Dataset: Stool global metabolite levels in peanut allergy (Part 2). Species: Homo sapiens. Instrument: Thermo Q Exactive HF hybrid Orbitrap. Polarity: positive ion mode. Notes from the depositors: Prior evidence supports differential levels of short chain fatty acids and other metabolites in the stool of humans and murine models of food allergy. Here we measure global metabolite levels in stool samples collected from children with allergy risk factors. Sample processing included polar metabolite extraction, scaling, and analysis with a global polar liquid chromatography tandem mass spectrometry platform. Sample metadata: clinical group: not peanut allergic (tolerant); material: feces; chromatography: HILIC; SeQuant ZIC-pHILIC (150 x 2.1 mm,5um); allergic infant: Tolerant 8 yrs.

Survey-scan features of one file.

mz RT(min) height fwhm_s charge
112.0398 10.71 2.1e5 10 -
209.1289 10.71 2.1e5 12 -
258.1089 10.71 1.9e5 16 -
270.1824 10.71 1.9e5 18 -
206.1215 10.71 1.4e5 12 -
298.1858 10.71 1.3e5 20 -
190.1442 10.71 1.1e5 18 -
236.1844 10.73 3.3e5 34 -
233.1502 10.73 3.2e5 14 -
161.0925 10.73 2.2e5 15 -
252.1432 10.73 1.8e5 13 -
135.0558 10.73 1.8e5 14 -
252.1450 10.73 1.8e5 14 -
270.1800 10.73 1.4e5 18 -
223.0639 10.73 1.4e5 10 -
88.0762 10.73 1.2e5 24 -
340.1886 10.73 1.1e5 12 -
247.0935 10.73 1.1e5 19 -
202.1079 10.75 5.8e5 29 -
247.1297 10.75 3.8e5 41 1
180.0871 10.75 3.6e5 41 -
274.1883 10.75 3.3e5 14 -
208.0821 10.75 2.5e5 15 -
240.1534 10.75 2.5e5 10 -
234.0980 10.75 2.5e5 38 -
272.1228 10.75 2.4e5 20 -
280.1403 10.75 2.2e5 17 -
234.0777 10.75 2.2e5 19 -
100.0764 10.75 1.5e5 17 -
300.1273 10.75 1.3e5 29 -
262.0698 10.75 1.2e5 9 -
200.0926 10.75 1.2e5 20 -
220.0818 10.75 1.1e5 30 -
258.1344 10.77 5.8e5 24 -
144.9826 10.77 4.4e5 46 -
232.1183 10.77 3.7e5 15 1
259.1279 10.77 3.0e5 20 -
272.1254 10.77 2.7e5 18 -
277.1381 10.77 2.6e5 23 -
150.0766 10.77 2.2e5 16 -
192.1236 10.77 2.1e5 14 -
274.1859 10.77 1.9e5 20 -
180.0447 10.77 1.6e5 42 -
280.1377 10.77 1.5e5 24 -
253.1196 10.77 1.4e5 15 -
199.1811 10.77 1.1e5 29 -
308.1350 10.81 5.0e5 23 1
213.0988 10.81 3.7e5 68 -
277.1405 10.81 3.1e5 19 -
251.1308 10.81 1.5e5 21 -
305.0823 10.81 1.4e5 35 -
214.1194 10.81 1.1e5 11 -
185.1652 10.83 6.1e5 28 -
246.1806 10.83 5.7e5 14 1
308.1327 10.83 5.7e5 22 1
244.1292 10.83 5.2e5 12 -
234.0976 10.83 2.5e5 17 -
218.1028 10.83 2.1e5 12 -
218.0492 10.83 1.6e5 11 -
198.0978 10.83 1.4e5 15 -
128.0710 10.83 1.1e5 23 -
305.0858 10.83 1.1e5 41 -
130.1597 10.83 1.0e5 18 -
144.1024 10.85 1.6e5 16 -
214.1183 10.85 1.1e5 12 -
189.1237 10.88 6.2e5 38 1
74.0608 10.88 4.5e5 14 -
238.0711 10.88 3.3e5 17 -
203.0530 10.88 2.4e5 22 -
152.1286 10.88 1.7e5 67 -
246.1818 10.90 5.5e5 15 1
184.0609 10.90 1.6e5 29 -
190.1078 10.90 1.6e5 36 -
218.1033 10.90 1.4e5 29 -
349.1456 10.90 1.4e5 22 -
172.0608 10.90 1.3e5 14 -
162.5998 10.90 1.1e5 14 -
107.0662 10.93 2.4e5 9 -
100.0763 10.93 1.1e5 20 -
118.0797 10.95 4.1e5 15 -
236.1138 10.95 3.0e5 8 -
107.0659 10.95 2.4e5 10 -
187.0711 10.95 1.3e5 22 -
246.1094 10.98 5.1e5 8 -
144.0660 10.98 4.0e5 16 -
255.1348 10.98 3.7e5 59 1
301.1491 10.98 1.5e5 23 -
209.0927 10.98 1.5e5 13 -
358.1592 10.98 1.3e5 23 -
240.1329 10.98 1.2e5 25 -
208.1183 10.98 1.1e5 18 -
164.0853 11.00 4.6e5 15 -
110.0718 11.00 4.5e5 15 -
277.1214 11.00 3.8e5 26 -
192.0659 11.00 3.0e5 16 -
191.0779 11.00 2.2e5 15 -
232.0826 11.00 2.1e5 29 -
214.0711 11.00 2.1e5 21 -
234.0982 11.00 2.0e5 22 -
146.9809 11.00 1.7e5 17 -
220.1185 11.00 1.7e5 29 -
97.9920 11.00 1.5e5 17 -
198.0977 11.00 1.5e5 17 -
358.1631 11.00 1.4e5 17 -
170.0678 11.00 1.3e5 22 -
217.6061 11.00 1.2e5 12 -
178.0594 11.00 1.1e5 12 -
190.1190 11.03 5.1e5 14 -
186.0766 11.03 4.9e5 15 -
198.0763 11.03 2.3e5 11 -
192.0871 11.03 1.9e5 18 -
187.0704 11.03 1.7e5 14 -
329.1371 11.03 1.7e5 15 -
301.1522 11.03 1.6e5 26 -
231.1461 11.03 1.5e5 12 -
138.6000 11.03 1.5e5 13 -
116.0711 11.03 1.4e5 30 -
240.1353 11.03 1.4e5 18 -
113.1078 11.03 1.4e5 15 -
180.0449 11.03 1.2e5 15 -
229.0825 11.05 3.6e5 11 -
271.1272 11.05 2.4e5 20 1
232.0810 11.05 1.8e5 45 -
203.1028 11.05 1.8e5 16 -
238.1274 11.05 1.2e5 18 -
306.1361 11.07 1.3e5 15 1
196.0610 11.09 6.4e5 15 -
90.0707 11.09 1.6e5 5 -
262.1046 11.09 1.3e5 22 -
224.0673 11.09 1.1e5 10 -
206.1393 11.12 4.4e5 14 -
178.1078 11.12 1.6e5 17 -
198.0768 11.12 1.5e5 6 -
329.1334 11.12 1.4e5 21 1
107.0498 11.12 1.2e5 23 -
273.1091 11.14 4.4e5 18 1
357.1574 11.14 4.4e5 16 -
357.1606 11.14 4.3e5 12 -
307.1486 11.14 4.0e5 19 1
307.1510 11.14 3.9e5 16 1
199.0720 11.14 2.0e5 14 -
131.0820 11.14 1.7e5 9 -
262.1021 11.14 1.6e5 17 -
149.0239 11.14 1.1e5 14 -
351.2257 11.14 1.1e5 16 -
234.1248 11.14 1.1e5 12 -
90.0711 11.16 3.6e5 12 -
90.0399 11.16 2.6e5 14 -
140.0347 11.16 1.3e5 20 -
266.1243 11.18 4.5e5 40 1
273.1069 11.18 3.4e5 22 -
214.0715 11.18 2.4e5 35 -
277.1465 11.18 1.7e5 15 -
88.0764 11.18 1.6e5 27 -
347.1544 11.18 1.5e5 18 -
347.1580 11.18 1.3e5 19 -
91.0527 11.18 1.1e5 15 -
130.0867 11.21 2.0e5 8 -
288.1091 11.21 1.6e5 49 -
146.1181 11.21 1.5e5 6 -
317.1949 11.21 1.1e5 15 -
203.0528 11.23 3.3e5 29 -
191.0918 11.23 1.4e5 12 -
75.0270 11.23 1.3e5 27 -
266.1224 11.25 4.5e5 40 1
90.0401 11.25 3.8e5 11 -
260.0776 11.25 1.9e5 18 -
90.0716 11.25 1.8e5 11 -
229.1298 11.27 3.0e5 19 -
234.0773 11.27 2.3e5 55 -
97.9920 11.27 2.1e5 22 -
224.0563 11.27 1.6e5 14 -
218.1144 11.29 1.6e5 22 -
260.0753 11.29 1.6e5 18 -
230.0966 11.29 1.3e5 14 -
218.1129 11.31 1.2e5 27 -
269.1504 11.34 5.1e5 17 1
279.1196 11.34 3.2e5 10 -
279.1175 11.34 2.9e5 13 -
234.1342 11.34 2.3e5 27 -
204.1597 11.34 1.5e5 18 -
217.0829 11.34 1.3e5 14 -
241.0809 11.34 1.2e5 19 -
224.0673 11.34 1.2e5 20 -
149.0644 11.34 1.1e5 8 -
269.1486 11.36 6.5e5 16 1
203.0532 11.36 3.9e5 28 -
213.0985 11.36 3.6e5 19 -
240.1431 11.36 3.3e5 14 -
169.0475 11.36 2.9e5 11 -
255.0962 11.36 1.6e5 17 -
155.1548 11.36 1.5e5 39 -
273.1456 11.36 1.4e5 19 -
102.0920 11.36 1.2e5 26 -
148.0432 11.36 1.2e5 13 -
194.1030 11.36 1.1e5 27 -
203.1029 11.39 4.0e5 14 -
101.0603 11.39 2.7e5 11 -
234.0779 11.39 2.7e5 24 -
129.0552 11.39 2.2e5 11 -
